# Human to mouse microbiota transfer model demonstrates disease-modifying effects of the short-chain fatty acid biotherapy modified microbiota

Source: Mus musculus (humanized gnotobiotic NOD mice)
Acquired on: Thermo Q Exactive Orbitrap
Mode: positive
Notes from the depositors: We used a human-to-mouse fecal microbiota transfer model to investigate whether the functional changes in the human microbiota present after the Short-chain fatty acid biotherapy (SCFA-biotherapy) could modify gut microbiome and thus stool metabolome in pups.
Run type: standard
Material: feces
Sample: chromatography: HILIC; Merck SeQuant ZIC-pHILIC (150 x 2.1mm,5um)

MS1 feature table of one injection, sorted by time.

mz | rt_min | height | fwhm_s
212.079 | 16.30 | 2.3e5 | 9
190.993 | 16.30 | 1.7e5 | 14
398.325 | 16.32 | 1.2e5 | 51
212.129 | 16.33 | 3.0e5 | 15
340.328 | 16.33 | 2.4e5 | 13
212.056 | 16.33 | 2.1e5 | 16
340.180 | 16.33 | 1.8e5 | 13
88.076 | 16.35 | 1.6e5 | 11
227.199 | 16.35 | 1.2e5 | 54
259.022 | 16.36 | 1.1e5 | 26
340.830 | 16.38 | 1.4e5 | 12
141.051 | 16.40 | 1.1e5 | 140
276.048 | 16.43 | 2.1e5 | 20
212.177 | 16.44 | 1.0e5 | 18
151.097 | 16.46 | 1.5e5 | 16
210.957 | 16.48 | 1.0e5 | 13
359.236 | 16.49 | 1.8e5 | 16
180.045 | 16.49 | 1.8e5 | 66
340.316 | 16.49 | 1.5e5 | 9
453.278 | 16.49 | 1.3e5 | 14
277.731 | 16.49 | 1.2e5 | 18
212.112 | 16.51 | 1.8e5 | 15
368.842 | 16.51 | 1.6e5 | 28
212.128 | 16.51 | 1.5e5 | 7
542.856 | 16.52 | 1.1e5 | 39
302.565 | 16.54 | 1.3e5 | 28
225.196 | 16.54 | 1.2e5 | 7
526.883 | 16.56 | 1.9e5 | 40
114.128 | 16.56 | 1.5e5 | 17
456.353 | 16.56 | 1.4e5 | 15
356.856 | 16.57 | 1.6e5 | 10
317.173 | 16.57 | 1.3e5 | 9
196.133 | 16.57 | 1.2e5 | 6
239.106 | 16.59 | 2.4e5 | 54
456.805 | 16.59 | 1.3e5 | 11
203.107 | 16.59 | 1.2e5 | 68
130.933 | 16.59 | 1.1e5 | 16
343.306 | 16.60 | 2.6e5 | 13
428.037 | 16.60 | 2.0e5 | 77
164.067 | 16.60 | 1.5e5 | 35
316.189 | 16.60 | 1.1e5 | 35
239.149 | 16.60 | 1.0e5 | 15
102.154 | 16.62 | 5.0e5 | 10
285.743 | 16.62 | 2.0e5 | 58
146.926 | 16.62 | 1.4e5 | 49
120.972 | 16.62 | 1.3e5 | 16
540.780 | 16.62 | 1.2e5 | 10
130.134 | 16.62 | 1.1e5 | 18
106.972 | 16.62 | 1.1e5 | 30
102.112 | 16.63 | 3.7e5 | 4
542.853 | 16.63 | 1.4e5 | 5
307.213 | 16.63 | 1.3e5 | 32
418.851 | 16.63 | 1.2e5 | 19
178.903 | 16.65 | 2.7e5 | 146
350.839 | 16.65 | 1.1e5 | 45
156.102 | 16.67 | 1.6e5 | 23
193.134 | 16.67 | 1.2e5 | 52
179.107 | 16.67 | 1.1e5 | 25
340.303 | 16.68 | 3.4e5 | 475
283.122 | 16.68 | 1.7e5 | 12
462.350 | 16.68 | 1.5e5 | 20
226.937 | 16.68 | 1.2e5 | 21
102.103 | 16.70 | 4.2e5 | 7
300.706 | 16.70 | 2.0e5 | 30
220.134 | 16.70 | 1.7e5 | 19
405.199 | 16.70 | 1.7e5 | 11
453.410 | 16.70 | 1.7e5 | 10
380.901 | 16.71 | 1.9e5 | 42
564.835 | 16.71 | 1.4e5 | 23
380.876 | 16.71 | 1.3e5 | 24
362.242 | 16.71 | 1.2e5 | 13
218.896 | 16.73 | 4.6e5 | 141
102.110 | 16.73 | 3.4e5 | 18
160.902 | 16.73 | 2.0e5 | 70
130.087 | 16.73 | 1.5e5 | 15
155.118 | 16.73 | 1.3e5 | 23
398.325 | 16.73 | 1.3e5 | 10
150.027 | 16.73 | 1.2e5 | 43
92.043 | 16.73 | 1.2e5 | 5
294.207 | 16.73 | 1.1e5 | 13
303.903 | 16.73 | 1.1e5 | 8
186.945 | 16.75 | 2.1e5 | 19
102.145 | 16.78 | 3.8e5 | 9
324.860 | 16.78 | 2.0e5 | 63
184.921 | 16.79 | 4.5e5 | 130
215.095 | 16.79 | 1.6e5 | 10
308.886 | 16.81 | 4.5e5 | 154
374.858 | 16.81 | 3.9e5 | 111
352.876 | 16.81 | 2.0e5 | 40
140.021 | 16.81 | 1.5e5 | 23
241.222 | 16.82 | 6.1e5 | 21
240.229 | 16.82 | 2.1e5 | 10
162.077 | 16.82 | 1.2e5 | 5
318.900 | 16.84 | 3.7e5 | 124
340.882 | 16.84 | 2.8e5 | 33
265.249 | 16.84 | 2.6e5 | 17
88.076 | 16.84 | 2.4e5 | 40
702.497 | 16.84 | 1.9e5 | 46
103.956 | 16.84 | 1.5e5 | 11
554.464 | 16.86 | 2.7e5 | 37
352.253 | 16.86 | 2.1e5 | 22
147.169 | 16.86 | 1.7e5 | 12
304.938 | 16.86 | 1.5e5 | 28
95.061 | 16.86 | 1.3e5 | 14
296.918 | 16.87 | 4.1e5 | 134
600.405 | 16.87 | 2.5e5 | 38
390.831 | 16.87 | 2.1e5 | 24
222.149 | 16.87 | 2.1e5 | 52
396.871 | 16.87 | 1.6e5 | 15
342.266 | 16.87 | 1.4e5 | 10
103.119 | 16.89 | 5.5e5 | 14
128.950 | 16.89 | 5.3e5 | 6
331.756 | 16.89 | 3.5e5 | 15
701.493 | 16.89 | 3.2e5 | 34
476.329 | 16.89 | 2.9e5 | 45
160.097 | 16.89 | 1.6e5 | 24
203.053 | 16.90 | 3.0e5 | 12
179.107 | 16.90 | 1.4e5 | 11
380.875 | 16.92 | 1.6e5 | 6
212.062 | 16.94 | 1.9e5 | 6
434.814 | 16.94 | 1.7e5 | 44
203.107 | 16.94 | 1.5e5 | 9
540.780 | 16.94 | 1.3e5 | 6
89.071 | 16.95 | 5.3e5 | 111
395.216 | 16.95 | 3.2e5 | 16
343.307 | 16.95 | 2.8e5 | 28
172.097 | 16.95 | 1.2e5 | 14
213.178 | 16.97 | 2.1e5 | 14
350.839 | 16.98 | 1.7e5 | 8
290.885 | 17.00 | 2.1e5 | 61
480.101 | 17.00 | 1.7e5 | 13
508.093 | 17.00 | 1.6e5 | 12
92.043 | 17.00 | 1.2e5 | 38
464.130 | 17.02 | 6.8e5 | 15
326.049 | 17.02 | 2.0e5 | 31
227.188 | 17.02 | 1.9e5 | 18
362.242 | 17.02 | 1.5e5 | 13
452.357 | 17.02 | 1.5e5 | 38
195.066 | 17.02 | 1.1e5 | 9
103.142 | 17.03 | 3.1e5 | 31
172.134 | 17.03 | 2.5e5 | 187
145.097 | 17.03 | 2.0e5 | 10
313.104 | 17.03 | 1.7e5 | 13
222.079 | 17.03 | 1.4e5 | 7
158.165 | 17.03 | 1.1e5 | 19
250.892 | 17.05 | 4.9e5 | 110
186.124 | 17.05 | 1.6e5 | 24
172.116 | 17.06 | 1.7e5 | 36
462.351 | 17.06 | 1.5e5 | 47
212.057 | 17.08 | 2.2e5 | 7
359.235 | 17.08 | 2.0e5 | 14
104.128 | 17.08 | 1.5e5 | 12
212.936 | 17.08 | 1.5e5 | 26
332.163 | 17.08 | 1.4e5 | 8
208.134 | 17.08 | 1.1e5 | 12
221.577 | 17.10 | 4.4e5 | 13
465.132 | 17.10 | 2.3e5 | 10
486.112 | 17.10 | 1.9e5 | 12
142.087 | 17.10 | 1.5e5 | 47
414.851 | 17.10 | 1.4e5 | 65
295.094 | 17.11 | 8.2e5 | 16
236.897 | 17.11 | 2.6e5 | 121
212.123 | 17.11 | 1.5e5 | 8
144.139 | 17.13 | 1.8e5 | 52
162.077 | 17.13 | 1.5e5 | 13
186.945 | 17.14 | 1.8e5 | 85
149.118 | 17.14 | 1.4e5 | 31
340.316 | 17.16 | 2.1e5 | 7
303.903 | 17.16 | 1.4e5 | 19
349.766 | 17.18 | 3.1e5 | 9
697.540 | 17.18 | 2.1e5 | 21
150.027 | 17.18 | 1.9e5 | 11
100.040 | 17.18 | 1.4e5 | 36
212.068 | 17.18 | 1.1e5 | 11
102.102 | 17.19 | 5.9e5 | 12
340.204 | 17.19 | 1.8e5 | 11
155.118 | 17.19 | 1.7e5 | 14
244.202 | 17.19 | 1.5e5 | 77
372.250 | 17.19 | 1.2e5 | 5
215.095 | 17.21 | 1.9e5 | 18
456.352 | 17.21 | 1.3e5 | 41
285.241 | 17.22 | 5.4e5 | 145
136.950 | 17.22 | 2.8e5 | 149
474.806 | 17.22 | 1.7e5 | 70
277.731 | 17.22 | 1.6e5 | 8
129.957 | 17.22 | 1.4e5 | 8
679.452 | 17.22 | 1.4e5 | 7
142.117 | 17.22 | 1.3e5 | 27
132.102 | 17.22 | 1.2e5 | 13
542.854 | 17.22 | 1.2e5 | 36
100.112 | 17.24 | 2.3e5 | 95
90.055 | 17.24 | 1.8e5 | 22
118.123 | 17.24 | 1.7e5 | 24
100.076 | 17.24 | 1.5e5 | 93
90.091 | 17.26 | 2.0e5 | 73
141.051 | 17.26 | 1.5e5 | 18
102.142 | 17.27 | 5.3e5 | 11
102.146 | 17.27 | 3.6e5 | 19
413.289 | 17.27 | 2.9e5 | 37
340.294 | 17.27 | 2.0e5 | 6
193.142 | 17.27 | 1.8e5 | 13
418.849 | 17.27 | 1.6e5 | 23
348.257 | 17.27 | 1.5e5 | 7
340.179 | 17.27 | 1.5e5 | 7
462.851 | 17.27 | 1.4e5 | 12
132.077 | 17.27 | 1.4e5 | 35
332.163 | 17.27 | 1.2e5 | 36
302.869 | 17.29 | 2.6e5 | 107
398.325 | 17.29 | 2.1e5 | 11
307.213 | 17.29 | 1.5e5 | 23
95.060 | 17.29 | 1.3e5 | 13
350.839 | 17.29 | 1.2e5 | 18
480.852 | 17.29 | 1.1e5 | 68
428.037 | 17.30 | 1.4e5 | 39
154.086 | 17.30 | 1.4e5 | 29
215.176 | 17.30 | 1.2e5 | 13
333.146 | 17.30 | 1.2e5 | 5
234.186 | 17.32 | 1.5e5 | 20
362.241 | 17.32 | 1.3e5 | 12
89.107 | 17.34 | 4.3e5 | 257
220.134 | 17.34 | 1.6e5 | 80
158.081 | 17.34 | 1.4e5 | 16
359.235 | 17.34 | 1.4e5 | 20
208.134 | 17.35 | 1.6e5 | 19
472.378 | 17.35 | 1.4e5 | 22
343.154 | 17.35 | 1.1e5 | 37
274.911 | 17.37 | 5.0e5 | 155
129.139 | 17.38 | 2.4e5 | 82
130.967 | 17.38 | 1.8e5 | 33
613.159 | 17.38 | 1.6e5 | 20
226.937 | 17.38 | 1.3e5 | 41
146.926 | 17.38 | 1.3e5 | 30
480.821 | 17.38 | 1.1e5 | 12
440.830 | 17.40 | 2.2e5 | 119
203.053 | 17.40 | 1.8e5 | 13
130.134 | 17.40 | 1.1e5 | 5
224.186 | 17.40 | 1.1e5 | 24
239.149 | 17.40 | 1.1e5 | 14
392.287 | 17.42 | 1.2e5 | 12
129.102 | 17.42 | 1.2e5 | 16
145.097 | 17.42 | 1.2e5 | 83
340.830 | 17.42 | 1.2e5 | 8
313.176 | 17.42 | 1.2e5 | 17
356.857 | 17.42 | 1.2e5 | 22
648.818 | 17.43 | 1.2e5 | 8
307.083 | 17.45 | 1.8e5 | 24
225.196 | 17.45 | 1.3e5 | 21
117.066 | 17.46 | 1.2e5 | 24
142.123 | 17.46 | 1.1e5 | 15
292.909 | 17.48 | 1.6e5 | 30
283.122 | 17.48 | 1.1e5 | 25
398.325 | 17.48 | 1.1e5 | 10
235.118 | 17.50 | 1.5e5 | 40
155.082 | 17.50 | 1.4e5 | 142
104.107 | 17.50 | 1.2e5 | 6
122.081 | 17.50 | 1.2e5 | 35
172.170 | 17.50 | 1.1e5 | 34
262.144 | 17.50 | 1.0e5 | 174
303.903 | 17.51 | 1.2e5 | 70
250.189 | 17.53 | 1.2e5 | 6
212.068 | 17.54 | 1.2e5 | 4
358.918 | 17.54 | 1.2e5 | 27
304.938 | 17.58 | 1.8e5 | 24
380.876 | 17.58 | 1.2e5 | 53
122.006 | 17.59 | 1.0e5 | 68
158.097 | 17.61 | 1.3e5 | 26
340.316 | 17.64 | 1.5e5 | 11
402.883 | 17.64 | 1.3e5 | 52
177.055 | 17.66 | 1.8e5 | 156
546.795 | 17.66 | 1.3e5 | 41
334.866 | 17.67 | 2.3e5 | 70
102.102 | 17.69 | 1.3e5 | 13
340.179 | 17.72 | 1.6e5 | 13
316.189 | 17.72 | 1.4e5 | 58
226.905 | 17.74 | 1.1e5 | 35
212.112 | 17.77 | 1.8e5 | 12
456.805 | 17.77 | 1.1e5 | 23
340.327 | 17.80 | 2.3e5 | 18
453.410 | 17.80 | 1.4e5 | 10
292.877 | 17.80 | 1.1e5 | 12
122.547 | 17.80 | 1.1e5 | 13
396.868 | 17.82 | 1.3e5 | 63
392.288 | 17.83 | 1.1e5 | 190
392.826 | 17.86 | 1.1e5 | 33
227.199 | 17.88 | 1.2e5 | 39
540.780 | 17.93 | 1.1e5 | 65
200.165 | 17.98 | 1.2e5 | 44
212.068 | 17.99 | 1.4e5 | 17
158.154 | 18.06 | 3.4e5 | 86
368.842 | 18.07 | 1.8e5 | 90
212.135 | 18.14 | 1.7e5 | 7
88.076 | 18.14 | 1.6e5 | 17
168.990 | 18.17 | 1.7e5 | 27
148.133 | 18.17 | 1.6e5 | 18
405.199 | 18.17 | 1.2e5 | 67
203.956 | 18.20 | 2.5e5 | 160
100.112 | 18.20 | 1.8e5 | 25
180.045 | 18.22 | 1.7e5 | 113
352.253 | 18.27 | 1.7e5 | 15
88.076 | 18.27 | 1.5e5 | 5
212.123 | 18.27 | 1.5e5 | 22
340.718 | 18.27 | 1.4e5 | 10
212.129 | 18.31 | 1.7e5 | 10
88.076 | 18.36 | 1.7e5 | 4
409.014 | 18.38 | 2.8e5 | 12
430.996 | 18.38 | 1.4e5 | 14
387.031 | 18.40 | 5.0e5 | 15
340.192 | 18.40 | 2.5e5 | 10
212.062 | 18.40 | 1.9e5 | 15
212.135 | 18.40 | 1.5e5 | 8
193.096 | 18.40 | 1.1e5 | 87
285.743 | 18.41 | 2.3e5 | 15
476.798 | 18.43 | 1.1e5 | 56
236.073 | 18.44 | 1.9e5 | 31
310.877 | 18.46 | 2.3e5 | 33
344.853 | 18.48 | 1.7e5 | 21
453.410 | 18.48 | 1.4e5 | 36
340.316 | 18.49 | 1.9e5 | 40
410.825 | 18.49 | 1.5e5 | 25
212.129 | 18.52 | 2.9e5 | 12
340.181 | 18.52 | 2.1e5 | 13
212.057 | 18.52 | 1.9e5 | 10
212.079 | 18.52 | 1.9e5 | 13
340.204 | 18.54 | 2.0e5 | 11
212.068 | 18.54 | 1.6e5 | 8
227.213 | 18.54 | 1.1e5 | 9
412.818 | 18.56 | 1.1e5 | 13
229.182 | 18.57 | 1.9e5 | 148
217.941 | 18.57 | 1.4e5 | 42
284.870 | 18.61 | 5.9e5 | 51
240.957 | 18.62 | 2.6e5 | 61
212.112 | 18.64 | 2.1e5 | 12
540.737 | 18.64 | 1.9e5 | 29
356.801 | 18.64 | 1.1e5 | 44
322.826 | 18.65 | 1.5e5 | 59
420.784 | 18.67 | 2.1e5 | 30
158.913 | 18.67 | 1.7e5 | 32
380.820 | 18.67 | 1.3e5 | 59
236.986 | 18.68 | 1.7e5 | 35
183.966 | 18.68 | 1.1e5 | 29
257.933 | 18.73 | 2.8e5 | 24
297.898 | 18.73 | 2.5e5 | 26
426.802 | 18.73 | 1.9e5 | 41
133.028 | 18.75 | 1.5e5 | 13
218.975 | 18.76 | 4.9e5 | 37
120.012 | 18.76 | 3.9e5 | 21
340.226 | 18.76 | 3.1e5 | 106
212.117 | 18.76 | 2.7e5 | 228
199.931 | 18.76 | 2.3e5 | 48
453.410 | 18.76 | 1.5e5 | 68
148.043 | 18.76 | 1.4e5 | 11
524.768 | 18.76 | 1.3e5 | 25
340.805 | 18.76 | 1.3e5 | 5
562.717 | 18.76 | 1.2e5 | 28
398.804 | 18.78 | 1.9e5 | 21
518.754 | 18.78 | 1.5e5 | 20
292.942 | 18.78 | 1.5e5 | 22
377.882 | 18.78 | 1.3e5 | 18
187.052 | 18.78 | 1.2e5 | 24
404.821 | 18.80 | 2.9e5 | 27
340.191 | 18.80 | 2.7e5 | 13
278.863 | 18.80 | 2.4e5 | 26
212.062 | 18.80 | 2.2e5 | 13
260.002 | 18.80 | 2.1e5 | 32
340.339 | 18.80 | 1.8e5 | 8
584.701 | 18.80 | 1.2e5 | 30
252.978 | 18.80 | 1.2e5 | 17
227.139 | 18.80 | 1.1e5 | 24
382.838 | 18.81 | 4.0e5 | 27
319.880 | 18.81 | 2.8e5 | 26
502.786 | 18.81 | 1.8e5 | 20
240.906 | 18.83 | 1.7e5 | 31
360.181 | 18.83 | 1.2e5 | 61
417.848 | 18.83 | 1.1e5 | 22
88.076 | 18.84 | 2.1e5 | 37
100.112 | 18.84 | 1.9e5 | 94
453.278 | 18.84 | 1.5e5 | 144
376.821 | 18.84 | 1.4e5 | 21
442.768 | 18.86 | 1.6e5 | 35
306.852 | 18.88 | 3.5e5 | 51
346.844 | 18.89 | 2.0e5 | 49
448.785 | 18.89 | 1.1e5 | 20
564.710 | 18.89 | 1.1e5 | 25
180.895 | 18.91 | 2.9e5 | 70
118.123 | 18.91 | 1.4e5 | 32
142.123 | 18.91 | 1.1e5 | 66
340.828 | 18.92 | 3.0e5 | 43
212.129 | 18.92 | 2.4e5 | 13
341.862 | 18.92 | 1.9e5 | 38
548.734 | 18.92 | 1.6e5 | 25
227.199 | 18.92 | 1.2e5 | 63
144.113 | 18.96 | 2.3e5 | 25
340.316 | 18.96 | 1.6e5 | 29
212.123 | 18.96 | 1.2e5 | 18
126.103 | 18.99 | 2.2e5 | 35
89.071 | 19.00 | 4.6e5 | 86
198.897 | 19.02 | 3.6e5 | 150
238.144 | 19.02 | 1.1e5 | 117
204.914 | 19.04 | 7.1e5 | 127
88.076 | 19.04 | 1.7e5 | 33
